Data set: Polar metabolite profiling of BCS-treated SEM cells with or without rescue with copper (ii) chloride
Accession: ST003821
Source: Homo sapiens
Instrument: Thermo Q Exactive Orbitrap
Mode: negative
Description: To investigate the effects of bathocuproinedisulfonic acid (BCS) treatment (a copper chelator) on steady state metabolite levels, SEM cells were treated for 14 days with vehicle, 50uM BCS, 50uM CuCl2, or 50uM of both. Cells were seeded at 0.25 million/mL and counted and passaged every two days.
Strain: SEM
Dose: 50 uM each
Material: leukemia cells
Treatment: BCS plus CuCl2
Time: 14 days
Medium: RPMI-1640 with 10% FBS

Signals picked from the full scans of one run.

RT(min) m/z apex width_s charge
10.16 197.009 2.0e5 22 -
10.16 211.035 1.7e5 18 -
10.16 112.012 1.7e5 24 -
10.16 346.047 1.7e5 10 -
10.16 232.925 1.5e5 6 -
10.16 231.015 1.5e5 24 -
10.16 380.053 1.3e5 13 -
10.16 103.040 1.2e5 10 -
10.16 384.068 1.2e5 22 -
10.16 313.044 1.1e5 10 -
10.16 505.030 1.1e5 9 -
10.16 323.028 1.1e5 10 -
10.19 397.043 7.3e5 12 1
10.19 425.038 2.8e5 25 -
10.19 371.047 2.7e5 22 -
10.19 435.058 1.9e5 12 -
10.19 417.049 1.5e5 13 -
10.19 395.028 1.3e5 13 -
10.19 173.026 1.2e5 13 -
10.19 461.024 1.1e5 15 -
10.19 378.036 1.1e5 18 -
10.21 239.020 1.4e5 12 -
10.21 195.030 2.9e5 13 -
10.21 185.046 2.0e5 13 -
10.21 139.004 1.9e5 18 -
10.21 351.038 1.6e5 17 -
10.21 281.029 1.5e5 25 -
10.21 258.039 1.5e5 9 -
10.21 173.046 1.4e5 36 -
10.21 84.009 1.1e5 39 -
10.21 319.048 1.1e5 6 -
10.23 379.033 6.2e5 12 1
10.23 385.022 2.8e5 10 1
10.23 403.033 2.7e5 11 1
10.24 302.534 1.6e6 10 2
10.24 113.024 7.3e5 13 -
10.24 361.018 4.1e5 9 1
10.24 820.088 2.5e5 10 1
10.24 389.057 2.1e5 12 -
10.24 396.047 2.1e5 12 -
